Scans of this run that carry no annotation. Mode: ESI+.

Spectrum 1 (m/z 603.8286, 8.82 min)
peak 138.0360 11 | peak 140.0537 15 | peak 152.0525 24 | peak 153.0610 31 | peak 166.0689 100 | peak 167.0715 14 | peak 168.0489 49 | peak 169.0550 10 | peak 180.0834 37 | peak 181.0904 24 | peak 194.0995 29 | peak 195.1078 11 | peak 224.1097 41 | peak 250.1239 38 | peak 251.1287 12 | peak 262.1256 12 | peak 278.1194 24 | peak 280.1374 50 | peak 281.1393 11 | peak 296.1324 13 | peak 342.1854 14 | peak 358.1779 11 | peak 358.2198 16 | peak 376.2281 21 | peak 390.2118 20 | peak 392.2246 39 | peak 416.2168 11 | peak 603.8246 18

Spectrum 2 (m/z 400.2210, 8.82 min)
peak 99.0160 8 | peak 124.0188 10 | peak 138.0368 13 | peak 140.0528 14 | peak 152.0532 20 | peak 153.0607 29 | peak 166.0684 100 | peak 167.0715 10 | peak 168.0481 30 | peak 169.0546 15 | peak 179.0762 10 | peak 180.0844 22 | peak 181.0916 14 | peak 192.0834 7 | peak 194.0997 8 | peak 195.1075 11 | peak 208.0780 9 | peak 224.1105 36 | peak 250.1258 38 | peak 251.1284 9 | peak 276.1039 12 | peak 278.1223 23 | peak 280.1356 26 | peak 294.1160 13 | peak 296.1306 14 | peak 310.1105 12 | peak 374.2142 6 | peak 392.2223 12

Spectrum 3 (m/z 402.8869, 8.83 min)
peak 97.0121 8 | peak 124.0204 9 | peak 138.0365 14 | peak 140.0527 16 | peak 152.0535 19 | peak 153.0602 43 | peak 166.0684 100 | peak 167.0719 16 | peak 168.0487 48 | peak 169.0555 42 | peak 179.0750 8 | peak 180.0496 14 | peak 180.0826 15 | peak 181.0924 13 | peak 194.0643 10 | peak 195.1090 14 | peak 220.0762 8 | peak 224.1102 47 | peak 225.1149 12 | peak 250.1275 28 | peak 251.1269 10 | peak 276.1410 8 | peak 278.1194 15 | peak 280.1364 32 | peak 296.1296 20 | peak 310.1096 19 | peak 374.2124 10 | peak 392.2251 11

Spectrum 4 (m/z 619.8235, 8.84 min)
peak 125.0283 7 | peak 138.0378 13 | peak 140.0532 11 | peak 153.0609 33 | peak 166.0683 100 | peak 167.0737 17 | peak 168.0482 32 | peak 169.0544 14 | peak 178.0680 9 | peak 180.0838 15 | peak 181.0901 8 | peak 194.0987 10 | peak 195.1061 19 | peak 208.0779 9 | peak 224.1101 48 | peak 250.1273 36 | peak 278.1203 11 | peak 280.1383 12 | peak 296.1307 28 | peak 297.1329 11 | peak 344.1783 11 | peak 374.2164 15 | peak 376.2323 10 | peak 392.2264 17 | peak 393.2229 8 | peak 406.2043 12 | peak 408.2226 13 | peak 619.8214 11

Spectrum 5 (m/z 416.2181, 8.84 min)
peak 97.0089 5 | peak 138.0364 8 | peak 140.0524 7 | peak 151.0445 6 | peak 152.0523 13 | peak 153.0228 7 | peak 153.0600 18 | peak 166.0683 46 | peak 167.0715 9 | peak 168.0478 100 | peak 169.0545 27 | peak 170.0446 8 | peak 178.0707 12 | peak 180.0827 8 | peak 181.0892 6 | peak 182.0618 8 | peak 194.0982 7 | peak 195.1083 6 | peak 222.0951 5 | peak 224.1100 19 | peak 248.1115 7 | peak 250.1258 12 | peak 276.1041 5 | peak 280.1370 7 | peak 294.1158 9 | peak 296.1297 10 | peak 310.1120 7 | peak 414.2074 6

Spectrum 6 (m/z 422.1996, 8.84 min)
peak 138.0381 11 | peak 140.0511 8 | peak 152.0524 34 | peak 153.0257 12 | peak 153.0594 18 | peak 166.0688 25 | peak 167.0723 8 | peak 168.0478 100 | peak 169.0550 19 | peak 170.0441 8 | peak 178.0691 13 | peak 179.0751 11 | peak 180.0496 8 | peak 180.0801 9 | peak 182.0639 22 | peak 194.0608 12 | peak 194.0949 9 | peak 220.0806 10 | peak 222.0951 14 | peak 224.1105 12 | peak 248.1107 8 | peak 250.1290 11 | peak 276.1146 8 | peak 294.1187 11 | peak 296.1339 10 | peak 326.1018 9 | peak 376.2327 8 | peak 390.2117 12

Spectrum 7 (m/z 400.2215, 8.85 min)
peak 138.0380 21 | peak 140.0532 15 | peak 152.0530 10 | peak 153.0604 35 | peak 154.0639 10 | peak 166.0680 100 | peak 167.0719 14 | peak 168.0477 32 | peak 169.0558 16 | peak 180.0840 19 | peak 181.0901 9 | peak 182.0644 8 | peak 194.0982 10 | peak 195.1068 8 | peak 208.0796 8 | peak 222.0938 8 | peak 224.1112 26 | peak 250.1258 24 | peak 276.1082 14 | peak 278.1201 13 | peak 279.1251 9 | peak 280.1366 34 | peak 294.1169 10 | peak 296.1302 19 | peak 310.1112 10 | peak 360.1998 8 | peak 374.2147 15 | peak 392.2227 12

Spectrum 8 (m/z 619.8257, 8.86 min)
peak 120.0810 8 | peak 138.0362 8 | peak 139.0442 6 | peak 140.0525 12 | peak 152.0539 8 | peak 153.0613 25 | peak 166.0685 100 | peak 167.0735 14 | peak 168.0472 35 | peak 169.0549 13 | peak 179.0775 6 | peak 180.0850 16 | peak 181.0898 9 | peak 194.0991 11 | peak 195.1079 12 | peak 224.1109 57 | peak 225.1142 10 | peak 238.0908 7 | peak 248.1102 7 | peak 250.1280 47 | peak 251.1312 9 | peak 278.1187 19 | peak 280.1375 12 | peak 296.1320 28 | peak 297.1357 10 | peak 376.2298 7 | peak 392.2266 11 | peak 619.8302 9

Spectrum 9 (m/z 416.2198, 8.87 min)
peak 140.0527 6 | peak 141.0603 5 | peak 151.0450 5 | peak 152.0527 12 | peak 153.0611 22 | peak 164.0500 6 | peak 166.0685 58 | peak 167.0730 10 | peak 168.0484 100 | peak 169.0540 23 | peak 170.0477 10 | peak 178.0697 10 | peak 180.0461 8 | peak 180.0844 7 | peak 181.0927 6 | peak 182.0661 10 | peak 194.0998 6 | peak 204.0842 6 | peak 208.0781 6 | peak 222.0951 7 | peak 224.1117 22 | peak 225.1122 6 | peak 248.1117 8 | peak 250.1259 12 | peak 280.1369 6 | peak 294.1163 14 | peak 296.1332 23 | peak 374.2151 6

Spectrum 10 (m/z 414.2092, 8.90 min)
peak 138.0360 10 | peak 140.0517 7 | peak 141.0636 5 | peak 151.0446 8 | peak 152.0525 14 | peak 153.0610 27 | peak 166.0687 65 | peak 167.0719 6 | peak 168.0484 100 | peak 169.0540 33 | peak 170.0498 6 | peak 179.0768 5 | peak 180.0836 7 | peak 182.0636 7 | peak 192.0847 7 | peak 209.0851 5 | peak 222.0978 7 | peak 224.1110 22 | peak 248.1102 9 | peak 250.1271 20 | peak 278.1228 5 | peak 280.1369 8 | peak 294.1179 10 | peak 296.1327 31 | peak 310.1118 7 | peak 344.2061 5 | peak 408.2249 5 | peak 414.2078 8

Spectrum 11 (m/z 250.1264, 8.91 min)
peak 91.0517 9 | peak 107.0873 5 | peak 115.0542 7 | peak 117.0739 5 | peak 135.0805 7 | peak 148.1134 4 | peak 151.0523 6 | peak 152.0516 11 | peak 153.0595 6 | peak 179.0756 10 | peak 180.0750 5 | peak 248.1063 14 | peak 250.1251 100

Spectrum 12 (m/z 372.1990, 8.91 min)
peak 97.0124 21 | peak 131.0845 29 | peak 137.0413 30 | peak 138.0366 22 | peak 151.0444 33 | peak 152.0543 85 | peak 153.0555 28 | peak 166.0686 51 | peak 167.0876 36 | peak 168.0461 29 | peak 177.0575 23 | peak 178.0701 85 | peak 179.0729 21 | peak 190.0721 25 | peak 193.0860 18 | peak 194.0644 18 | peak 216.0852 24 | peak 218.0971 49 | peak 230.1028 19 | peak 250.1305 21 | peak 324.1720 41 | peak 340.2054 50 | peak 341.2195 18 | peak 342.1859 45 | peak 344.2100 27 | peak 356.2044 58 | peak 358.2199 21 | peak 372.1996 100

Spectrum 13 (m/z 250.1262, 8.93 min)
peak 99.0283 6 | peak 114.0388 4 | peak 117.0733 4 | peak 132.0804 6 | peak 135.0811 4 | peak 148.1138 8 | peak 152.0517 11 | peak 166.0284 4 | peak 178.0708 10 | peak 248.1105 5 | peak 250.1265 100

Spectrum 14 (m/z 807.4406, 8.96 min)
peak 122.0565 5 | peak 133.0999 5 | peak 145.1021 4 | peak 166.0684 4 | peak 168.0460 11 | peak 173.1356 4 | peak 174.0902 4 | peak 224.1117 10 | peak 230.1884 8 | peak 262.2104 10 | peak 269.1893 13 | peak 312.2310 7 | peak 322.2154 6 | peak 344.2579 62 | peak 344.2965 6 | peak 345.2096 4 | peak 345.2628 17 | peak 366.2404 37 | peak 367.2469 20 | peak 400.2287 74 | peak 401.2328 20 | peak 402.2280 4 | peak 406.1991 5 | peak 432.1629 12 | peak 432.2138 4 | peak 464.1864 12 | peak 466.1951 5 | peak 807.4391 100

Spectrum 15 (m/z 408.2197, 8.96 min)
peak 97.0118 10 | peak 138.0364 15 | peak 140.0533 17 | peak 152.0524 25 | peak 153.0604 38 | peak 166.0682 100 | peak 168.0477 78 | peak 169.0553 39 | peak 178.0681 17 | peak 180.0832 17 | peak 181.0912 10 | peak 182.0626 10 | peak 192.0825 13 | peak 195.1060 12 | peak 198.0569 10 | peak 222.0964 13 | peak 224.1101 42 | peak 248.1090 11 | peak 250.1263 25 | peak 276.1046 13 | peak 278.1211 17 | peak 280.1344 14 | peak 296.1292 33 | peak 310.1103 20 | peak 374.2150 9 | peak 390.2090 10 | peak 406.2021 10 | peak 408.2181 24

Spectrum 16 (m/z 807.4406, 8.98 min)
peak 107.0786 6 | peak 122.0571 5 | peak 123.0221 5 | peak 145.0976 5 | peak 153.0605 6 | peak 157.0991 5 | peak 166.0673 10 | peak 168.0486 10 | peak 220.0794 5 | peak 224.1061 5 | peak 227.1402 5 | peak 269.1839 12 | peak 312.2305 8 | peak 344.2594 70 | peak 345.2658 9 | peak 356.1996 5 | peak 358.2220 5 | peak 366.2397 32 | peak 367.2408 12 | peak 400.2271 65 | peak 401.2316 12 | peak 401.2780 5 | peak 402.2295 7 | peak 416.2198 10 | peak 432.1630 12 | peak 464.1923 8 | peak 805.4182 7 | peak 807.4394 100

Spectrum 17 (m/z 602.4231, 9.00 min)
peak 129.0685 11 | peak 140.0529 15 | peak 152.0547 14 | peak 153.0601 29 | peak 166.0691 100 | peak 168.0495 56 | peak 169.0556 11 | peak 181.0933 21 | peak 194.0999 14 | peak 195.1077 21 | peak 222.0893 12 | peak 224.1116 50 | peak 250.1253 32 | peak 251.1303 15 | peak 262.1278 15 | peak 276.1044 11 | peak 278.1229 21 | peak 280.1367 23 | peak 296.1328 18 | peak 344.2042 22 | peak 358.2211 11 | peak 374.2171 17 | peak 376.2313 34 | peak 391.2177 13 | peak 392.2249 28 | peak 393.2322 15 | peak 590.3540 12 | peak 602.4232 26

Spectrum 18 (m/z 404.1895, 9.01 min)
peak 97.0098 16 | peak 124.0233 11 | peak 138.0384 28 | peak 140.0517 21 | peak 152.0528 26 | peak 153.0615 20 | peak 154.0668 13 | peak 164.0514 12 | peak 166.0690 100 | peak 167.0723 12 | peak 168.0486 64 | peak 169.0552 41 | peak 170.0580 10 | peak 178.0698 23 | peak 180.0843 20 | peak 181.0901 17 | peak 192.0840 13 | peak 194.1005 12 | peak 198.0587 11 | peak 224.1113 34 | peak 250.1260 31 | peak 276.1030 13 | peak 278.1205 23 | peak 280.1371 20 | peak 294.1176 19 | peak 296.1348 11 | peak 310.1110 20 | peak 392.2291 10

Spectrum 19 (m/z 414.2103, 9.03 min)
peak 97.0089 4 | peak 120.0807 5 | peak 138.0381 7 | peak 140.0524 6 | peak 151.0456 5 | peak 152.0523 6 | peak 153.0253 7 | peak 153.0604 15 | peak 161.0954 6 | peak 166.0683 48 | peak 168.0480 100 | peak 169.0541 21 | peak 178.0694 7 | peak 180.0844 5 | peak 182.0633 5 | peak 192.0862 7 | peak 193.0886 5 | peak 208.0758 5 | peak 222.0957 6 | peak 224.1105 25 | peak 248.1103 5 | peak 250.1267 23 | peak 280.1367 8 | peak 294.1151 7 | peak 296.1339 15 | peak 310.1099 7 | peak 374.2162 5 | peak 390.2088 5

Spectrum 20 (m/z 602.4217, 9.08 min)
peak 97.0113 21 | peak 131.0847 17 | peak 139.0421 14 | peak 141.0614 15 | peak 152.0531 39 | peak 153.0601 28 | peak 154.0679 16 | peak 166.0678 100 | peak 167.0715 17 | peak 168.0471 48 | peak 169.0553 16 | peak 180.0834 14 | peak 181.0893 24 | peak 194.1002 17 | peak 195.1057 15 | peak 224.1085 56 | peak 250.1261 25 | peak 251.1327 13 | peak 278.1216 15 | peak 280.1372 43 | peak 296.1245 13 | peak 310.1094 19 | peak 342.1850 14 | peak 344.2043 20 | peak 374.2137 21 | peak 376.2300 38 | peak 392.2268 21 | peak 602.4219 15

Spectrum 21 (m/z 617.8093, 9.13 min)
peak 138.0370 9 | peak 152.0534 12 | peak 153.0609 20 | peak 154.0696 11 | peak 166.0689 91 | peak 167.0726 22 | peak 168.0485 56 | peak 169.0553 18 | peak 180.0842 14 | peak 192.0848 19 | peak 194.0632 9 | peak 194.1001 15 | peak 195.1070 17 | peak 208.0752 11 | peak 224.1102 100 | peak 226.1104 15 | peak 238.0917 15 | peak 250.1269 78 | peak 251.1320 9 | peak 278.1211 13 | peak 280.1400 18 | peak 286.1286 9 | peak 296.1312 45 | peak 310.1098 14 | peak 374.2129 17 | peak 376.2306 12 | peak 392.2271 19 | peak 408.2195 10

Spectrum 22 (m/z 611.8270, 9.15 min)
peak 138.0368 14 | peak 140.0529 12 | peak 152.0528 12 | peak 153.0610 22 | peak 166.0699 100 | peak 167.0714 15 | peak 168.0473 43 | peak 169.0554 16 | peak 178.0687 15 | peak 180.0844 16 | peak 181.0932 15 | peak 194.1004 14 | peak 195.1074 16 | peak 224.1109 49 | peak 225.1154 10 | peak 238.0945 10 | peak 250.1260 39 | peak 251.1339 10 | peak 262.1317 12 | peak 278.1206 13 | peak 280.1373 14 | peak 296.1326 24 | peak 310.1107 10 | peak 374.2150 19 | peak 376.2304 12 | peak 390.2101 13 | peak 392.2240 17 | peak 611.8212 10

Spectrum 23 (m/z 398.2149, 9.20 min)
peak 99.0270 9 | peak 119.0853 11 | peak 138.0372 14 | peak 140.0538 11 | peak 141.0600 10 | peak 151.0465 13 | peak 152.0542 12 | peak 153.0607 32 | peak 154.0678 11 | peak 166.0692 100 | peak 167.0721 17 | peak 168.0468 18 | peak 178.0700 16 | peak 180.0826 20 | peak 192.0834 11 | peak 194.0999 9 | peak 195.1062 9 | peak 208.0802 10 | peak 224.1105 34 | peak 250.1272 23 | peak 262.1242 9 | peak 276.1055 9 | peak 278.1203 36 | peak 280.1372 15 | peak 294.1162 13 | peak 296.1295 22 | peak 390.2095 9 | peak 392.2203 11

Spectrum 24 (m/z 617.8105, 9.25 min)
peak 140.0514 20 | peak 152.0509 11 | peak 153.0604 38 | peak 157.0999 11 | peak 162.0990 12 | peak 166.0674 100 | peak 168.0480 61 | peak 169.0527 20 | peak 170.0621 10 | peak 178.0669 13 | peak 180.0838 33 | peak 181.0899 11 | peak 195.1071 17 | peak 196.0784 13 | peak 198.0604 14 | peak 209.0861 11 | peak 224.1102 79 | peak 225.1152 11 | peak 236.0719 11 | peak 250.1248 78 | peak 251.1259 19 | peak 278.1197 14 | peak 280.1356 13 | peak 294.1163 11 | peak 296.1310 63 | peak 374.2141 13 | peak 376.2284 10 | peak 392.2269 18

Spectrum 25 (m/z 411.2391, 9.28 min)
peak 97.0107 9 | peak 120.0837 9 | peak 138.0365 15 | peak 140.0539 17 | peak 152.0521 19 | peak 153.0249 10 | peak 153.0603 34 | peak 166.0688 100 | peak 167.0707 27 | peak 168.0487 94 | peak 169.0529 31 | peak 170.0425 11 | peak 178.0683 15 | peak 180.0471 12 | peak 180.0826 19 | peak 182.0657 9 | peak 194.0995 9 | peak 195.1069 9 | peak 224.1109 52 | peak 250.1266 27 | peak 251.1267 9 | peak 278.1201 17 | peak 280.1352 14 | peak 296.1323 43 | peak 296.1689 8 | peak 310.1127 9 | peak 311.1182 9 | peak 392.2271 11

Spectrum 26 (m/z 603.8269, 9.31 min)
peak 138.0386 23 | peak 140.0533 13 | peak 141.0599 13 | peak 152.0526 16 | peak 153.0600 52 | peak 166.0679 100 | peak 167.0735 14 | peak 168.0473 51 | peak 169.0536 14 | peak 179.0750 13 | peak 180.0865 18 | peak 194.0961 19 | peak 195.1053 18 | peak 224.1102 62 | peak 233.1174 13 | peak 250.1255 48 | peak 278.1207 40 | peak 280.1371 33 | peak 281.1380 22 | peak 296.1292 39 | peak 358.1792 17 | peak 358.2190 17 | peak 374.2120 19 | peak 376.2290 36 | peak 377.2332 13 | peak 390.2073 17 | peak 392.2255 36 | peak 406.2058 15

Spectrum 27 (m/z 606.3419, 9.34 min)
peak 97.0120 10 | peak 123.0772 10 | peak 140.0518 29 | peak 152.0528 13 | peak 153.0609 20 | peak 166.0677 100 | peak 167.0718 11 | peak 168.0486 66 | peak 169.0543 15 | peak 181.0923 14 | peak 194.0990 11 | peak 198.0576 10 | peak 208.0784 16 | peak 220.0796 10 | peak 224.1096 61 | peak 226.1054 12 | peak 250.1253 53 | peak 251.1322 11 | peak 262.1256 15 | peak 278.1168 15 | peak 280.1363 20 | peak 294.1152 12 | peak 296.1312 14 | peak 297.1356 11 | peak 374.1825 10 | peak 374.2159 23 | peak 376.2299 12 | peak 392.2266 32

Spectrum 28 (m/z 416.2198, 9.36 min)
peak 138.0364 7 | peak 140.0527 8 | peak 151.0458 8 | peak 152.0524 12 | peak 153.0601 27 | peak 156.0597 8 | peak 166.0690 59 | peak 167.0722 8 | peak 168.0483 100 | peak 169.0549 17 | peak 170.0474 7 | peak 180.0472 11 | peak 180.0842 9 | peak 182.0622 7 | peak 192.0857 10 | peak 194.0631 6 | peak 208.0789 7 | peak 220.0783 7 | peak 222.0936 10 | peak 224.1102 27 | peak 236.0705 7 | peak 248.1080 11 | peak 250.1263 18 | peak 294.1186 7 | peak 296.1326 20 | peak 297.1352 7 | peak 414.2076 9 | peak 416.2233 12

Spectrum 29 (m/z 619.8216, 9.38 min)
peak 140.0517 24 | peak 141.0572 12 | peak 152.0524 24 | peak 153.0595 71 | peak 166.0684 99 | peak 167.0711 14 | peak 168.0462 100 | peak 169.0549 23 | peak 170.0586 12 | peak 174.0894 34 | peak 180.0844 25 | peak 181.0935 17 | peak 192.0820 20 | peak 194.0988 25 | peak 196.1080 15 | peak 224.1111 72 | peak 238.0895 15 | peak 250.1269 41 | peak 251.1302 18 | peak 278.1218 19 | peak 280.1346 21 | peak 296.1310 75 | peak 310.1156 20 | peak 322.2119 16 | peak 374.2165 16 | peak 392.2288 18 | peak 415.2106 27 | peak 606.3531 13

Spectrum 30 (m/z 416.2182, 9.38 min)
peak 97.0093 5 | peak 107.0472 5 | peak 140.0526 9 | peak 150.0349 5 | peak 151.0462 5 | peak 152.0517 11 | peak 153.0221 5 | peak 153.0608 17 | peak 166.0681 38 | peak 167.0707 6 | peak 168.0471 100 | peak 169.0546 29 | peak 170.0444 8 | peak 178.0691 10 | peak 180.0839 6 | peak 194.0988 12 | peak 195.1071 7 | peak 220.0796 8 | peak 222.0950 6 | peak 224.1102 18 | peak 238.0925 6 | peak 250.1246 9 | peak 278.1241 5 | peak 280.1360 7 | peak 296.1302 25 | peak 310.1086 11 | peak 414.2040 6 | peak 416.2197 12

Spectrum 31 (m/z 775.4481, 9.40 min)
peak 117.0709 4 | peak 119.0830 5 | peak 120.0820 4 | peak 140.0540 5 | peak 147.0808 4 | peak 152.0516 6 | peak 153.0620 7 | peak 156.0476 4 | peak 166.0674 12 | peak 168.0477 18 | peak 169.0557 6 | peak 178.0663 3 | peak 180.0837 5 | peak 224.1104 4 | peak 238.0868 5 | peak 258.1310 4 | peak 262.1258 4 | peak 358.2167 5 | peak 366.2384 4 | peak 367.2495 4 | peak 368.2007 7 | peak 369.2093 4 | peak 392.2170 5 | peak 416.2166 4 | peak 432.1970 11 | peak 637.3257 4 | peak 773.4347 6 | peak 775.4497 100

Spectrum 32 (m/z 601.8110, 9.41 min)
peak 138.0365 19 | peak 152.0513 21 | peak 153.0593 21 | peak 166.0678 100 | peak 167.0708 17 | peak 168.0478 82 | peak 169.0580 12 | peak 178.0665 14 | peak 179.0754 12 | peak 180.0846 20 | peak 194.0982 28 | peak 220.0785 16 | peak 221.0879 13 | peak 224.1097 91 | peak 225.1105 13 | peak 250.1260 43 | peak 251.1300 16 | peak 262.1255 20 | peak 278.1184 32 | peak 279.1242 13 | peak 280.1363 45 | peak 296.1330 23 | peak 337.1695 12 | peak 374.2151 22 | peak 376.2290 22 | peak 390.2136 27 | peak 392.2254 28 | peak 393.2299 16

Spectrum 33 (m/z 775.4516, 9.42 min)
peak 145.0999 2 | peak 148.0719 2 | peak 166.0693 2 | peak 168.0480 5 | peak 174.0879 2 | peak 220.0797 3 | peak 224.1124 3 | peak 240.1343 1 | peak 246.0878 2 | peak 250.1242 2 | peak 300.1351 3 | peak 336.2371 1 | peak 344.2064 1 | peak 352.2231 2 | peak 353.2381 2 | peak 366.2401 12 | peak 367.2418 2 | peak 368.2014 9 | peak 369.2033 2 | peak 384.1999 2 | peak 400.2259 2 | peak 432.1995 12 | peak 433.2043 4 | peak 434.2020 2 | peak 435.1978 1 | peak 755.4763 2 | peak 773.4207 2 | peak 775.4506 100

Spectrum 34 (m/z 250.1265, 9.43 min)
peak 97.0112 11 | peak 115.0546 8 | peak 117.0702 9 | peak 123.1248 4 | peak 138.0357 5 | peak 148.1116 6 | peak 152.0498 7 | peak 180.0870 8 | peak 181.0956 10 | peak 189.0862 5 | peak 248.1098 7 | peak 250.1267 100

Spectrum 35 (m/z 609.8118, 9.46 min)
peak 138.0389 16 | peak 141.0591 23 | peak 152.0539 19 | peak 153.0611 40 | peak 154.0710 13 | peak 166.0680 82 | peak 167.0738 17 | peak 168.0473 89 | peak 169.0539 18 | peak 179.0748 18 | peak 180.0842 15 | peak 181.0922 13 | peak 194.0997 16 | peak 224.1106 100 | peak 225.1148 16 | peak 238.0892 18 | peak 248.1097 14 | peak 250.1272 42 | peak 276.1051 13 | peak 278.1212 17 | peak 280.1331 15 | peak 281.1411 12 | peak 296.1310 34 | peak 326.1898 11 | peak 376.2288 15 | peak 390.2154 14 | peak 392.2297 24 | peak 409.2229 19

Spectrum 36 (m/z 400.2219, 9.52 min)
peak 124.0218 11 | peak 125.0291 10 | peak 138.0376 24 | peak 139.0466 9 | peak 140.0524 17 | peak 151.0452 16 | peak 152.0525 21 | peak 153.0605 31 | peak 166.0687 100 | peak 167.0715 15 | peak 168.0484 35 | peak 169.0562 19 | peak 178.0689 22 | peak 179.0742 26 | peak 180.0835 9 | peak 181.0924 12 | peak 182.0664 14 | peak 192.0848 18 | peak 193.0897 10 | peak 194.0988 13 | peak 222.0950 15 | peak 224.1113 50 | peak 250.1266 42 | peak 278.1224 27 | peak 280.1367 20 | peak 294.1148 13 | peak 296.1310 33 | peak 374.2120 11

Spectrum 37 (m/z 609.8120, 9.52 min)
peak 138.0371 20 | peak 140.0551 15 | peak 152.0524 23 | peak 153.0613 29 | peak 166.0679 100 | peak 167.0750 12 | peak 168.0484 68 | peak 169.0550 18 | peak 178.0704 17 | peak 180.0850 16 | peak 181.0894 13 | peak 195.1095 14 | peak 222.0952 14 | peak 224.1107 83 | peak 238.0909 14 | peak 248.1110 16 | peak 250.1251 39 | peak 251.1270 15 | peak 278.1225 24 | peak 280.1369 13 | peak 294.1176 12 | peak 296.1320 38 | peak 358.2186 12 | peak 374.2131 15 | peak 376.2280 13 | peak 392.2217 22 | peak 406.2016 14 | peak 408.2202 15

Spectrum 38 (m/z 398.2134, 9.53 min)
peak 117.0706 12 | peak 140.0526 14 | peak 152.0536 12 | peak 153.0604 39 | peak 154.0646 12 | peak 166.0692 100 | peak 167.0718 19 | peak 168.0468 22 | peak 178.0685 10 | peak 179.0769 11 | peak 180.0827 27 | peak 181.0911 15 | peak 193.0914 10 | peak 195.1064 13 | peak 198.0581 11 | peak 222.0930 18 | peak 224.1115 37 | peak 227.1413 13 | peak 248.1138 10 | peak 250.1264 35 | peak 278.1203 38 | peak 280.1361 33 | peak 294.1195 21 | peak 296.1307 14 | peak 335.1740 11 | peak 360.1998 15 | peak 376.2267 12 | peak 398.2170 12

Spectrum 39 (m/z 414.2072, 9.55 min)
peak 124.0181 8 | peak 138.0374 9 | peak 140.0518 10 | peak 141.0602 11 | peak 152.0534 20 | peak 153.0603 25 | peak 154.0653 14 | peak 164.0492 9 | peak 166.0687 72 | peak 168.0485 100 | peak 169.0547 33 | peak 170.0477 14 | peak 178.0696 15 | peak 180.0853 17 | peak 182.0648 11 | peak 184.0428 13 | peak 192.0883 10 | peak 194.0994 12 | peak 208.0821 11 | peak 224.1104 29 | peak 250.1293 14 | peak 278.1214 13 | peak 279.1251 13 | peak 295.1214 8 | peak 296.1325 23 | peak 310.1099 17 | peak 392.2216 10 | peak 414.2046 16

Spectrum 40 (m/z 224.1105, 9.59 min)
peak 97.0089 15 | peak 125.0568 5 | peak 153.0634 7 | peak 154.0660 11 | peak 180.0824 9 | peak 181.0846 10 | peak 200.9790 5 | peak 208.0788 12 | peak 224.1109 100

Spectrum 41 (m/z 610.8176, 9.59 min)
peak 138.0377 19 | peak 151.0448 13 | peak 153.0613 34 | peak 166.0686 88 | peak 167.0708 22 | peak 168.0465 100 | peak 169.0559 17 | peak 178.0680 21 | peak 180.0827 20 | peak 181.0916 14 | peak 182.0635 14 | peak 194.0997 17 | peak 195.1079 13 | peak 198.0582 17 | peak 224.1085 80 | peak 238.0883 13 | peak 250.1262 46 | peak 276.1025 15 | peak 278.1212 35 | peak 280.1353 14 | peak 296.1310 31 | peak 297.1318 18 | peak 374.2122 18 | peak 376.2319 15 | peak 390.2116 13 | peak 392.2243 25 | peak 408.2161 13 | peak 610.8132 20

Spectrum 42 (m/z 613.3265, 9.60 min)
peak 138.0388 16 | peak 140.0510 23 | peak 152.0527 15 | peak 153.0605 31 | peak 166.0684 69 | peak 168.0485 100 | peak 169.0532 39 | peak 180.0825 28 | peak 181.0901 16 | peak 194.1010 17 | peak 195.1069 17 | peak 206.1016 13 | peak 222.0930 25 | peak 224.1106 57 | peak 238.0901 15 | peak 250.1263 41 | peak 278.1196 22 | peak 280.1349 25 | peak 281.1372 13 | peak 296.1295 44 | peak 344.1745 13 | peak 358.1863 22 | peak 374.2177 20 | peak 376.2291 21 | peak 390.2078 22 | peak 392.2286 25 | peak 408.2149 14 | peak 610.8217 17

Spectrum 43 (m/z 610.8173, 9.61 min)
peak 140.0506 12 | peak 151.0461 12 | peak 152.0522 20 | peak 153.0611 46 | peak 154.0664 18 | peak 166.0687 100 | peak 167.0740 11 | peak 168.0469 85 | peak 169.0544 22 | peak 180.0807 17 | peak 181.0908 12 | peak 193.0892 11 | peak 195.1069 13 | peak 224.1103 76 | peak 225.1127 18 | peak 232.1136 14 | peak 246.0950 11 | peak 250.1244 48 | peak 276.1021 13 | peak 278.1189 44 | peak 280.1379 11 | peak 296.1305 57 | peak 345.2023 15 | peak 374.2123 25 | peak 390.2092 21 | peak 392.2246 15 | peak 408.2209 20 | peak 610.8191 15

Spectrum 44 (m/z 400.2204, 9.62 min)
peak 99.0251 10 | peak 138.0387 18 | peak 140.0538 17 | peak 151.0443 11 | peak 152.0518 22 | peak 153.0602 30 | peak 154.0677 10 | peak 166.0680 100 | peak 168.0469 17 | peak 169.0555 14 | peak 178.0677 14 | peak 179.0758 13 | peak 180.0826 13 | peak 181.0889 10 | peak 194.0998 9 | peak 222.0951 12 | peak 224.1095 40 | peak 248.1100 13 | peak 250.1243 29 | peak 276.1012 13 | peak 276.1418 11 | peak 278.1199 10 | peak 280.1370 26 | peak 294.1135 14 | peak 296.1316 11 | peak 358.1834 9 | peak 374.2098 9 | peak 392.2172 11

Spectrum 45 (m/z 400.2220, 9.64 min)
peak 97.0097 22 | peak 138.0368 25 | peak 139.0461 11 | peak 151.0437 17 | peak 152.0535 26 | peak 153.0604 39 | peak 166.0688 100 | peak 167.0736 12 | peak 168.0475 42 | peak 169.0551 9 | peak 178.0683 14 | peak 179.0752 10 | peak 180.0834 20 | peak 182.0628 10 | peak 194.0991 16 | peak 195.1060 15 | peak 208.0781 11 | peak 224.1101 43 | peak 225.1132 11 | peak 246.0918 10 | peak 250.1258 29 | peak 278.1198 20 | peak 280.1381 27 | peak 294.1160 28 | peak 296.1319 28 | peak 374.2120 13 | peak 390.2089 10 | peak 392.2234 11

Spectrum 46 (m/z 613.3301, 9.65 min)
peak 140.0521 24 | peak 153.0611 35 | peak 161.0976 15 | peak 166.0679 100 | peak 167.0718 15 | peak 168.0480 59 | peak 169.0536 17 | peak 178.0656 15 | peak 180.0457 15 | peak 180.0833 18 | peak 181.0887 19 | peak 194.0988 16 | peak 195.1090 25 | peak 224.1107 64 | peak 225.1159 20 | peak 238.0905 17 | peak 250.1251 73 | peak 251.1256 15 | peak 278.1214 17 | peak 280.1377 22 | peak 295.1145 15 | peak 296.1329 37 | peak 360.2045 14 | peak 374.2138 22 | peak 376.2261 19 | peak 390.2063 18 | peak 392.2244 29 | peak 393.2384 17

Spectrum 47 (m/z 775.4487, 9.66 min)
peak 107.0869 10 | peak 139.0443 10 | peak 148.0859 8 | peak 153.0551 13 | peak 166.0695 21 | peak 168.0477 42 | peak 174.0898 12 | peak 224.1105 8 | peak 250.1276 8 | peak 297.1263 9 | peak 358.2196 8 | peak 366.2458 8 | peak 367.2385 10 | peak 368.2008 14 | peak 382.2220 9 | peak 384.1929 8 | peak 390.2047 8 | peak 393.2454 8 | peak 398.2169 8 | peak 400.2255 23 | peak 401.2270 8 | peak 431.1935 10 | peak 432.2002 15 | peak 433.2032 8 | peak 771.4180 13 | peak 773.4371 84 | peak 773.5270 8 | peak 775.4517 100

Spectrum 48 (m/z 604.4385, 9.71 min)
peak 129.0723 15 | peak 138.0366 15 | peak 139.0563 16 | peak 140.0523 15 | peak 153.0596 40 | peak 166.0327 14 | peak 166.0687 84 | peak 167.0716 18 | peak 168.0474 49 | peak 169.0531 16 | peak 180.0812 29 | peak 181.0931 14 | peak 182.0595 18 | peak 194.1015 15 | peak 208.0824 15 | peak 224.1108 58 | peak 250.1269 22 | peak 278.1228 16 | peak 280.1348 16 | peak 296.1285 21 | peak 342.1903 16 | peak 358.2185 22 | peak 374.2119 21 | peak 376.2300 100 | peak 377.2347 31 | peak 378.2207 15 | peak 392.2235 16 | peak 604.4371 90

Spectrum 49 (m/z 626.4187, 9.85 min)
peak 138.0368 20 | peak 139.0592 15 | peak 166.0685 37 | peak 167.0737 11 | peak 168.0476 58 | peak 169.0547 24 | peak 178.0672 16 | peak 181.0939 12 | peak 185.0505 10 | peak 192.0829 10 | peak 194.0623 13 | peak 194.0992 16 | peak 208.0810 16 | peak 209.0845 12 | peak 224.1116 22 | peak 238.0891 17 | peak 248.1115 15 | peak 250.1246 14 | peak 278.1199 12 | peak 290.1551 10 | peak 296.1310 11 | peak 344.2013 11 | peak 358.2184 46 | peak 375.2104 15 | peak 376.2303 100 | peak 390.2120 14 | peak 391.2083 11 | peak 626.4263 19

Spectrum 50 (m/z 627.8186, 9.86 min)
peak 97.0092 6 | peak 117.0684 5 | peak 131.0847 5 | peak 139.0583 7 | peak 140.0527 8 | peak 152.0511 6 | peak 153.0611 6 | peak 160.1090 5 | peak 163.1116 5 | peak 166.0687 17 | peak 168.0466 19 | peak 169.0546 6 | peak 178.0703 9 | peak 224.1084 9 | peak 232.1164 4 | peak 238.0900 6 | peak 250.1254 7 | peak 262.1245 4 | peak 296.1290 6 | peak 326.1937 6 | peak 344.2057 10 | peak 358.2211 37 | peak 359.2258 5 | peak 374.2127 7 | peak 376.2301 100 | peak 377.2332 19 | peak 392.2240 6 | peak 398.2081 6

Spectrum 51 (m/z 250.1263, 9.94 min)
peak 97.0092 11 | peak 107.0860 5 | peak 134.1005 5 | peak 149.0438 5 | peak 152.0560 10 | peak 166.0694 6 | peak 180.0831 7 | peak 181.0867 7 | peak 191.0891 5 | peak 232.1082 10 | peak 250.1250 100

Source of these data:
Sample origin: Cyanobacteria
MS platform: maXis
Project: Cyanobacteria Plate 32 33 34
Accession: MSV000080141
